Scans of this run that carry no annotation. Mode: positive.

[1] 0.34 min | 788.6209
771.4403|5,
730.3103|5,
729.1248|13,
707.4007|7,
689.2837|9,
662.4068|5,
660.5126|7,
635.4857|4,
603.4773|18,
560.8586|5,
524.4686|4,
185.1319|14,
184.0104|100

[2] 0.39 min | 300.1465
283.1207|100,
282.2961|89,
273.2456|8,
269.7419|19,
240.8213|6,
239.2084|4,
225.0689|8,
202.1734|5,
199.1783|9,
194.1777|9,
179.1905|24,
169.2161|12,
157.0092|11,
116.0954|16,
85.0949|4,
81.0564|15

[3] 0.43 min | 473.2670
456.3048|100,
455.4638|32,
443.0598|17,
430.2784|35,
390.9968|57,
389.1997|55,
388.2820|83,
385.3113|30,
357.1969|37,
344.1877|84,
314.9496|22,
297.0688|29,
285.2532|38,
281.1995|22,
269.0944|53,
255.1139|98,
253.2063|37,
235.1730|19,
209.0771|25,
180.9459|20,
170.0159|24,
147.1386|41

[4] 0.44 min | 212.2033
195.2385|43,
194.1008|100,
180.1441|19,
179.1767|94,
178.1465|4,
150.1569|15,
136.0905|76,
128.1065|4,
125.0600|18,
113.0759|4,
86.0853|74

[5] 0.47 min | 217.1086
199.1418|79,
173.1489|100,
155.0172|64,
129.0576|19

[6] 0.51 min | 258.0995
258.0972|100,
233.7923|2,
195.1208|2,
164.9991|2,
162.0644|2,
134.0323|2,
101.9661|2

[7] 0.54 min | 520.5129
503.4626|19,
502.4915|100,
280.3076|3,
264.2538|23

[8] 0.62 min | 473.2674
463.9673|28,
456.2167|48,
455.1107|41,
454.4771|11,
437.4641|26,
428.4382|23,
415.2671|57,
413.1261|25,
410.3252|29,
405.1665|44,
397.3382|6,
391.0778|100,
388.9201|51,
357.3842|30,
354.9869|10,
341.3871|5,
333.7692|20,
265.2026|17,
251.2223|12,
237.2067|17,
203.1736|23,
194.9796|5

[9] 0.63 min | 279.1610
251.0987|35,
249.1022|34,
242.2944|39,
220.9732|100,
196.9281|35,
174.7954|35,
158.9387|33

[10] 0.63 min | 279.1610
261.2558|39,
243.1414|7,
234.1826|7,
220.9539|24,
205.0049|100,
181.1928|5,
153.1839|27,
148.9869|24,
137.0862|15,
99.0388|4,
87.0937|8

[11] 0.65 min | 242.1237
225.1980|100,
224.1169|91,
207.0135|24,
155.1653|9,
142.0788|11,
108.0005|15

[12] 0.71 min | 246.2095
228.2377|100,
201.7740|11,
176.3056|6,
172.2690|37,
138.1919|10,
123.2210|4,
109.3252|10

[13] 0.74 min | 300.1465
283.2786|45,
282.2757|100,
272.2036|7,
271.2864|24,
270.1227|6,
269.1890|4,
259.1526|17,
244.0038|7,
240.1923|25,
234.2644|22,
229.0128|6,
228.2253|17,
211.0948|11,
207.2491|30,
172.2016|4,
149.1790|7,
81.0544|11

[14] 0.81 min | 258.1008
258.0978|100,
248.0044|2,
174.2098|2,
168.9508|2,
156.9473|2,
149.8164|2,
115.9661|2

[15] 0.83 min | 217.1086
217.1081|100,
173.0816|24,
155.0714|23,
111.0449|7,
100.0017|2

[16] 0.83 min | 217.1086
199.1308|44,
176.0333|6,
173.0335|69,
158.0721|38,
155.1886|100,
125.0908|23

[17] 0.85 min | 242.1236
225.2342|100,
214.2350|6,
182.2010|14,
178.1797|18,
142.1185|52,
124.1036|4,
122.0806|9,
109.0029|15

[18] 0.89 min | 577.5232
559.6592|32,
535.0521|10,
517.0230|13,
508.9548|11,
508.3088|19,
503.5863|20,
494.7995|24,
492.8672|10,
491.8307|17,
474.2481|9,
435.2962|14,
426.3444|8,
341.3633|9,
313.3916|25,
312.2501|9,
300.0856|11,
265.1872|100,
247.2554|22,
239.2607|37,
209.1631|15,
197.1133|11,
135.1105|10

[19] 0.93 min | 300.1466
283.2321|100,
282.2374|36,
281.1935|18,
273.3047|23,
268.3147|38,
259.0464|8,
257.1393|5,
243.2519|14,
208.1001|9,
182.9346|6,
114.1204|4,
106.0778|7

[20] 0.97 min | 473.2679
456.1255|13,
455.2016|10,
447.0024|14,
415.2508|100,
413.2216|41,
404.8081|19,
401.0716|25,
397.0494|19,
390.8929|41,
387.9904|55,
357.0644|23,
328.1647|17,
309.3308|12,
263.1535|5,
211.1525|15,
197.0134|6,
123.0269|15

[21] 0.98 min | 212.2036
195.1808|58,
194.1823|4,
184.1696|6,
180.1784|9,
178.1807|24,
152.1518|75,
150.1839|22,
141.1761|31,
140.1751|8,
138.0970|35,
136.0600|100,
121.1060|12,
116.1412|7,
109.1224|18

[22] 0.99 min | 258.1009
258.0975|100,
179.1532|2,
106.0707|2

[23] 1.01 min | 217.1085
200.0981|11,
199.1021|57,
182.1817|7,
173.1281|67,
155.0906|100

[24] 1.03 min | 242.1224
225.1753|100,
224.2263|50,
223.1321|10,
214.2708|11,
207.1432|11,
206.2296|5,
200.2278|3,
196.1761|13,
184.1905|10,
182.1159|9,
181.1742|8,
170.1618|13,
132.9570|11

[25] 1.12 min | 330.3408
330.3386|100,
323.9703|2,
314.2766|1,
174.9892|1,
126.0312|1,
113.9898|1,
113.8653|1,
106.8862|1,
104.9727|1

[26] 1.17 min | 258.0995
258.0987|100,
245.8860|2,
245.0994|2,
214.7574|2,
173.0530|2,
100.9503|2

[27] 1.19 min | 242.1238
225.2334|100,
207.2082|7,
201.0983|4,
182.0919|8,
159.9967|9,
111.0756|4,
98.0877|9

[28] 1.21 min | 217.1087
199.1326|84,
173.1150|71,
172.0776|10,
161.1599|10,
158.9092|5,
157.9611|5,
157.0125|4,
155.0945|100,
126.0751|5,
111.0613|3

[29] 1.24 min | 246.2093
228.1713|100,
183.1154|5,
150.0614|13

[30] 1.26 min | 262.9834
246.2286|31,
245.2404|100,
244.0431|12,
235.1019|19,
199.1430|12,
109.0967|23,
105.0295|18

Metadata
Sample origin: Homo sapiens
Mass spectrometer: LTQ Orbitrap Velos
Preparation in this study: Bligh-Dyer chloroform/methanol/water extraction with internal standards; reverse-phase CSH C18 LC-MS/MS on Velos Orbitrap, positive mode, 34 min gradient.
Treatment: GFP plasmid
Strain: HEK293T
Time: 48 h
Material: cells
Dataset: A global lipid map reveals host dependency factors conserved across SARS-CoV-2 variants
